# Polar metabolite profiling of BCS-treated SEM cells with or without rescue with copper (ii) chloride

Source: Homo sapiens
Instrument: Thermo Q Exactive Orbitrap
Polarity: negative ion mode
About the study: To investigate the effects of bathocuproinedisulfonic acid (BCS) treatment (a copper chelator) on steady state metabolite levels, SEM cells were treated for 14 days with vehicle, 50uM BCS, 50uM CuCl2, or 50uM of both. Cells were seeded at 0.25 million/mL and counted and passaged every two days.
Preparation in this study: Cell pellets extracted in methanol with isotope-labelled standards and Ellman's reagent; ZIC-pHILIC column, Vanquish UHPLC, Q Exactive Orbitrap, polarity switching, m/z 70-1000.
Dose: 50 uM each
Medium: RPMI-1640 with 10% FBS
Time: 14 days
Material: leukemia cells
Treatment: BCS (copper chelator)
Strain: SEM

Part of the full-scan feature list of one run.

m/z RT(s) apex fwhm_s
395.049 323 3.4e6 7
274.980 324 1.1e7 105
304.978 324 9.8e6 79
88.107 324 3.7e6 33
260.007 324 3.3e6 8
176.017 324 2.3e6 12
87.997 325 7.3e6 4
214.987 325 5.3e6 70
255.978 325 2.5e6 22
171.996 325 2.4e6 17
350.975 327 1.5e8 115
151.981 327 9.6e6 16
394.758 327 8.9e6 3
87.884 327 7.8e6 64
261.995 327 6.7e6 20
232.986 327 3.7e6 10
262.989 327 2.8e6 12
155.976 327 2.5e6 12
138.942 327 2.4e6 32
257.959 328 1.3e7 100
398.807 328 3.1e6 9
247.977 328 2.8e6 22
273.976 330 6.9e7 113
231.982 330 2.5e7 103
351.979 330 2.4e7 109
199.010 330 2.3e7 117
258.000 330 9.0e6 28
257.866 330 5.8e6 3
123.986 330 4.1e6 19
235.977 330 3.8e6 60
205.974 330 3.4e6 9
94.996 330 3.1e6 9
108.003 330 2.9e6 9
306.949 331 2.8e6 12
200.018 331 3.2e7 114
257.967 331 2.7e7 117
394.938 331 2.6e7 118
172.023 331 1.4e7 108
234.985 331 5.5e6 4
112.987 331 4.9e6 39
259.970 331 4.5e6 13
212.018 331 3.4e6 22
391.175 331 2.5e6 5
176.984 331 2.3e6 6
139.029 331 2.1e6 10
395.009 332 1.4e7 48
395.035 332 6.5e6 99
153.992 332 1.0e7 17
394.931 332 9.7e6 45
308.990 332 8.1e6 103
258.099 332 3.9e6 12
188.984 332 3.9e6 31
88.106 332 3.2e6 6
395.019 334 1.9e7 31
258.018 334 4.1e6 105
259.984 334 4.2e8 113
169.992 334 3.7e8 117
197.987 334 3.6e8 117
303.975 334 6.3e7 106
231.990 334 3.5e7 113
230.990 334 3.3e7 114
87.885 334 2.7e7 61
203.995 334 1.1e7 109
154.985 334 9.5e6 28
394.757 334 8.0e6 3
321.985 334 7.2e6 22
307.022 335 2.8e6 45
138.020 335 5.6e7 111
309.985 335 7.7e6 71
199.991 335 3.3e6 7
207.982 335 3.2e6 7
398.966 337 8.4e6 44
394.881 337 3.7e6 4
257.937 337 2.5e6 4
151.981 337 1.2e7 20
154.996 337 3.2e6 7
258.025 338 2.5e6 14
308.981 338 5.3e7 107
201.992 338 9.1e6 115
277.995 338 8.1e6 81
94.996 338 2.6e6 19
126.986 338 2.3e6 7
215.987 338 2.2e6 6
169.999 338 2.1e6 6
162.002 340 7.4e6 105
197.481 340 6.3e6 17
111.994 340 6.0e6 22
232.986 340 4.0e6 6
218.990 340 3.0e6 7
138.943 340 2.7e6 23
82.996 340 2.6e6 17
794.940 341 1.4e7 73
257.867 341 5.7e6 13
134.007 341 5.0e6 105
138.991 341 4.3e6 23
243.989 341 2.5e6 19
790.943 343 6.0e8 74
260.980 343 4.2e7 26
87.885 343 3.0e7 12
87.997 343 1.1e7 9
256.973 343 5.6e6 28
88.107 343 3.7e6 17
260.007 343 3.2e6 12
391.177 343 3.1e6 4
394.965 344 3.6e9 114
306.985 344 6.1e8 107
276.988 344 4.0e7 91
260.992 344 3.5e7 102
204.979 344 1.1e7 108
98.743 344 7.6e6 117
394.751 344 7.5e6 10
214.987 344 4.6e6 17
228.997 344 3.9e6 13
207.982 344 3.1e6 13
236.969 344 2.4e6 4
139.029 344 2.4e6 17
262.988 345 2.9e6 10
153.997 346 3.3e8 115
139.989 346 3.5e7 44
188.984 346 3.5e6 12
199.991 346 3.3e6 9
164.018 346 2.4e6 9
258.010 347 1.1e7 7
397.964 347 5.0e7 102
201.002 347 7.2e6 106
398.808 347 4.1e6 10
257.937 348 2.8e6 12
306.949 348 2.8e6 13
110.991 348 7.2e7 7
257.873 348 1.1e7 19
394.760 348 7.3e6 12
225.997 348 4.3e6 6
174.002 348 4.0e6 16
198.002 348 3.7e6 13
184.023 348 3.3e6 13
214.995 348 3.3e6 25
200.013 348 3.2e6 10
260.969 348 2.5e6 10
153.989 348 2.5e6 17
257.945 350 4.7e6 112
154.985 350 9.6e6 9
124.987 350 4.0e6 29
138.968 350 3.5e6 10
205.974 350 3.4e6 16
241.975 350 2.3e6 15
155.976 350 2.3e6 12
229.016 351 2.9e6 19
202.987 351 2.2e6 9
89.024 354 2.5e7 9
258.095 354 3.3e6 3
181.992 356 1.9e7 25
138.002 356 1.2e7 29
75.009 356 4.7e6 18
167.005 357 6.2e6 34
94.981 357 4.1e6 31
123.015 357 2.2e6 31
380.986 358 3.5e6 25
367.007 359 4.4e6 59
812.924 365 2.4e6 38
130.087 366 6.3e6 21
137.105 366 4.9e6 18
138.986 378 9.4e6 6
110.991 378 2.3e6 19
760.970 385 3.4e6 41
758.971 391 1.7e7 44
255.233 392 2.3e6 135
351.012 397 7.0e6 88
362.993 415 1.2e8 26
275.013 415 1.0e8 26
726.997 415 3.1e7 19
245.015 415 7.0e6 28
217.020 415 5.3e6 30
272.002 415 4.7e6 72
269.039 415 4.5e6 31
110.991 415 2.5e6 10
537.009 416 2.3e7 13
728.995 418 1.0e7 9
87.009 418 6.9e6 4
129.019 418 4.1e6 6
364.991 419 2.5e8 7
128.035 419 3.0e7 9
111.009 419 9.8e6 4
321.001 419 7.2e6 7
120.999 419 5.7e6 7
173.009 421 1.5e8 10
147.030 421 3.2e7 9
274.000 421 2.1e7 7
87.009 421 9.8e6 6
119.035 421 7.5e6 7
89.024 421 6.7e6 10
129.019 421 6.5e6 7
123.999 421 5.4e6 9
146.046 421 4.2e6 9
335.062 421 3.6e6 11
165.996 421 3.2e6 9
101.024 421 2.9e6 9
241.021 421 2.9e6 7
261.062 421 2.7e6 7
229.035 421 2.3e6 7
150.002 421 2.1e6 9
